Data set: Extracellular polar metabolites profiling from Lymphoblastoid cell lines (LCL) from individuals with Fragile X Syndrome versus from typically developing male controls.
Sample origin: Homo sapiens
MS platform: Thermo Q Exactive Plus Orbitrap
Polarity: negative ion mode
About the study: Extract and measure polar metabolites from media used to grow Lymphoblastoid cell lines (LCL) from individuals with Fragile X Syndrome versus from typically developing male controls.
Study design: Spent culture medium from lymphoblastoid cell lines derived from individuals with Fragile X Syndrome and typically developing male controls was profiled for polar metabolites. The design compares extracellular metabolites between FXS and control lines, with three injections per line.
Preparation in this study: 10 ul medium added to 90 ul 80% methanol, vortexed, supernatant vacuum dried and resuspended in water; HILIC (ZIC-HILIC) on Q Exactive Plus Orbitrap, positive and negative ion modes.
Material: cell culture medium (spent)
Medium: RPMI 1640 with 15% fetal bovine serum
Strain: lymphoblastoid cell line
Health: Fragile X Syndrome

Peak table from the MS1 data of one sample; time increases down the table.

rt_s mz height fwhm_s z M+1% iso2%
328 131.083 1.1e5 6 - - -
328 433.017 4.6e4 4 - - -
328 316.921 4.5e4 10 - - -
328 228.204 4.5e4 4 - - -
328 313.931 4.5e4 6 - - -
328 401.899 4.3e4 13 - - -
330 333.092 3.9e5 19 - - -
330 150.030 2.0e5 10 - - -
330 181.036 1.2e5 7 - - -
330 218.104 1.1e5 9 - - -
330 115.014 1.1e5 7 - - -
330 136.890 8.8e4 9 - - -
330 90.922 8.6e4 9 - - -
330 92.032 8.6e4 7 - - -
330 222.063 8.0e4 3 - - -
330 234.099 7.6e4 4 - - -
330 220.083 7.0e4 3 - - -
330 245.111 6.8e4 13 1 10 -
330 248.007 6.4e4 6 - - -
330 293.100 6.1e4 4 - - -
330 231.006 5.4e4 4 - - -
330 250.085 5.3e4 6 - - -
330 284.127 4.7e4 4 - - -
330 250.003 4.3e4 3 - - -
330 279.085 4.1e4 16 - - -
330 275.996 5.9e4 6 - - -
331 146.035 3.9e5 13 - - -
331 149.046 3.2e5 10 - - -
331 184.062 3.0e5 10 - - -
331 125.035 2.9e5 9 - - -
331 138.066 2.9e5 10 - - -
331 117.020 2.6e5 9 - - -
331 114.018 2.5e5 11 - - -
331 212.094 2.3e5 13 - - -
331 119.060 2.2e5 9 - - -
331 165.077 2.2e5 10 - - -
331 74.023 2.1e5 80 - - -
331 146.054 2.1e5 9 - - -
331 111.055 2.0e5 10 - - -
331 108.055 2.0e5 10 - - -
331 133.059 2.0e5 11 - - -
331 94.003 2.0e5 7 - - -
331 97.039 2.0e5 11 - - -
331 90.932 1.9e5 10 - - -
331 201.077 1.9e5 10 - - -
331 100.039 1.8e5 9 - - -
331 123.019 1.7e5 11 - - -
331 96.055 1.6e5 10 - - -
331 191.093 1.6e5 6 - - -
331 200.057 1.5e5 10 - - -
331 160.062 1.5e5 7 - - -
331 174.066 1.4e5 6 - - -
331 113.034 1.3e5 9 - - -
331 151.050 1.3e5 9 - - -
331 193.072 1.2e5 6 - - -
331 272.884 1.1e5 16 - - -
331 273.076 5.1e4 17 - - -
331 312.938 4.5e4 7 - - -
331 306.111 4.1e4 4 - - -
331 364.038 7.3e4 6 - - -
333 99.019 3.4e5 14 - - -
333 134.071 2.0e5 10 - - -
333 120.019 1.9e5 9 - - -
333 138.030 1.9e5 6 - - -
333 164.082 1.9e5 10 - - -
333 135.066 1.6e5 7 - - -
333 116.034 1.5e5 9 - - -
333 132.019 1.4e5 6 - - -
333 110.043 1.3e5 6 - - -
333 180.988 1.3e5 9 - - -
333 205.072 1.3e5 9 - - -
333 172.070 1.1e5 6 - - -
333 99.924 9.2e4 9 - - -
333 187.073 8.1e4 6 - - -
333 127.050 7.7e4 7 - - -
334 135.030 1.9e5 7 - - -
334 164.046 1.9e5 10 - - -
334 135.970 1.6e5 4 - - -
334 85.028 1.2e5 7 - - -
334 157.086 1.1e5 13 - - -
334 247.073 4.7e4 4 - - -
334 255.981 4.5e4 4 - - -
334 335.098 4.3e4 3 - - -
335 214.073 3.8e5 13 - - -
335 133.039 3.7e5 10 - - -
335 183.067 3.5e5 16 - - -
335 160.051 3.4e5 13 - - -
335 185.082 3.4e5 13 - - -
335 119.024 3.4e5 16 - - -
335 158.071 3.0e5 9 - - -
335 158.046 2.8e5 9 - - -
335 156.056 2.5e5 10 - - -
335 196.062 2.4e5 9 - - -
335 85.998 2.2e5 9 - - -
335 182.046 2.1e5 6 - - -
335 188.057 2.1e5 10 - - -
335 199.062 2.1e5 7 - - -
335 155.035 1.9e5 7 - - -
335 205.159 1.9e5 116 - - -
335 135.055 1.7e5 11 - - -
